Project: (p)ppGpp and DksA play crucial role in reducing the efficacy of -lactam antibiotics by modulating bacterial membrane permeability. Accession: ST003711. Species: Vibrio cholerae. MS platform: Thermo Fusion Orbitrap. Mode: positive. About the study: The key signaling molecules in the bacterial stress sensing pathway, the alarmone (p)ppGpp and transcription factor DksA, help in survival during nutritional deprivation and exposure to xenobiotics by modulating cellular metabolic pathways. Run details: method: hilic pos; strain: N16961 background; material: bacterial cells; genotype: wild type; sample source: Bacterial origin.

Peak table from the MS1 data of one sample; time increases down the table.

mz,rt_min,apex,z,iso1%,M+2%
855.577,2.84,6.3e3,-,-,-
318.202,2.87,1.9e4,-,-,-
357.326,2.87,1.5e4,-,-,-
234.099,2.87,1.4e4,-,-,-
885.457,2.87,1.1e4,-,-,-
172.851,2.87,9.0e3,-,-,-
205.047,2.87,8.3e3,-,-,-
526.541,2.87,7.9e3,-,-,-
284.805,2.87,6.8e3,-,-,-
72.045,2.87,6.7e3,-,-,-
499.885,2.90,4.4e4,-,-,-
575.815,2.90,2.9e4,-,-,-
573.817,2.90,1.9e4,-,-,-
385.343,2.90,1.5e4,-,-,-
577.812,2.90,1.3e4,-,-,-
633.773,2.90,1.2e4,-,-,-
214.253,2.90,9.1e3,-,-,-
293.175,2.90,7.6e3,-,-,-
204.134,2.90,7.4e3,-,-,-
138.055,2.93,9.0e4,-,-,-
427.950,2.93,4.9e4,-,-,-
409.978,2.93,4.4e4,-,-,-
501.882,2.93,4.0e4,-,-,-
483.911,2.93,2.8e4,-,-,-
485.908,2.93,2.5e4,-,-,-
559.841,2.93,2.2e4,-,-,-
144.066,2.93,2.1e4,-,-,-
168.066,2.93,2.0e4,-,-,-
452.971,2.93,1.9e4,-,-,-
411.976,2.93,1.9e4,-,-,-
557.843,2.93,1.9e4,-,-,-
503.880,2.93,1.4e4,-,-,-
413.337,2.93,1.1e4,-,-,-
126.066,2.93,9.6e3,-,-,-
299.054,2.93,6.3e3,-,-,-
228.269,2.96,6.3e4,-,-,-
162.058,2.96,3.2e4,-,-,-
403.255,2.96,1.4e4,-,-,-
268.831,2.96,7.3e3,-,-,-
822.669,2.96,7.1e3,-,-,-
73.076,2.96,6.9e3,-,-,-
190.823,2.96,6.9e3,-,-,-
242.284,2.99,4.3e4,1,19,-
246.784,2.99,4.3e4,-,-,-
410.623,2.99,4.1e4,-,-,-
328.223,2.99,4.0e4,1,19,-
412.621,2.99,3.9e4,-,-,-
188.825,2.99,2.8e4,-,-,-
454.605,2.99,1.6e4,-,-,-
398.644,2.99,1.5e4,-,-,-
452.608,2.99,1.3e4,-,-,-
546.509,2.99,1.3e4,-,-,-
861.570,2.99,1.2e4,-,-,-
882.500,2.99,1.2e4,-,-,-
775.855,2.99,1.2e4,-,-,-
794.787,2.99,1.0e4,-,-,-
878.505,2.99,9.8e3,-,-,-
887.454,2.99,9.8e3,-,-,-
864.528,2.99,9.7e3,-,-,-
863.567,2.99,9.5e3,-,-,-
866.525,2.99,9.2e3,-,-,-
824.666,2.99,9.1e3,-,-,-
862.531,2.99,8.9e3,-,-,-
903.429,2.99,8.7e3,-,-,-
821.708,2.99,8.2e3,-,-,-
513.572,2.99,8.2e3,-,-,-
906.387,2.99,8.2e3,-,-,-
820.673,2.99,7.8e3,-,-,-
256.264,2.99,7.3e3,-,-,-
127.073,3.02,5.8e4,-,-,-
287.780,3.02,3.4e4,-,-,-
397.184,3.02,1.9e4,-,-,-
155.054,3.02,1.8e4,-,-,-
443.287,3.02,1.7e4,-,-,-
392.218,3.02,1.5e4,-,-,-
817.714,3.02,1.3e4,-,-,-
859.573,3.02,1.1e4,-,-,-
798.782,3.02,1.1e4,-,-,-
439.640,3.02,1.1e4,-,-,-
456.602,3.02,1.0e4,-,-,-
815.717,3.02,9.6e3,-,-,-
197.873,3.02,8.2e3,-,-,-
847.593,3.02,6.5e3,-,-,-
95.060,3.02,6.1e3,-,-,-
369.962,3.08,8.5e4,-,-,-
280.056,3.08,5.3e4,-,-,-
304.187,3.08,5.0e4,-,-,-
244.264,3.08,4.2e4,-,-,-
484.313,3.08,2.6e4,-,-,-
389.239,3.08,1.5e4,-,-,-
358.228,3.11,8.4e4,-,-,-
231.170,3.11,4.0e4,-,-,-
415.102,3.11,1.9e4,-,-,-
364.187,3.11,1.9e4,-,-,-
387.322,3.11,1.2e4,-,-,-
399.260,3.11,1.2e4,-,-,-
112.065,3.11,1.1e4,-,-,-
236.157,3.11,6.8e3,-,-,-
86.097,3.11,6.4e3,-,-,-
377.146,3.14,8.5e4,1,22,-
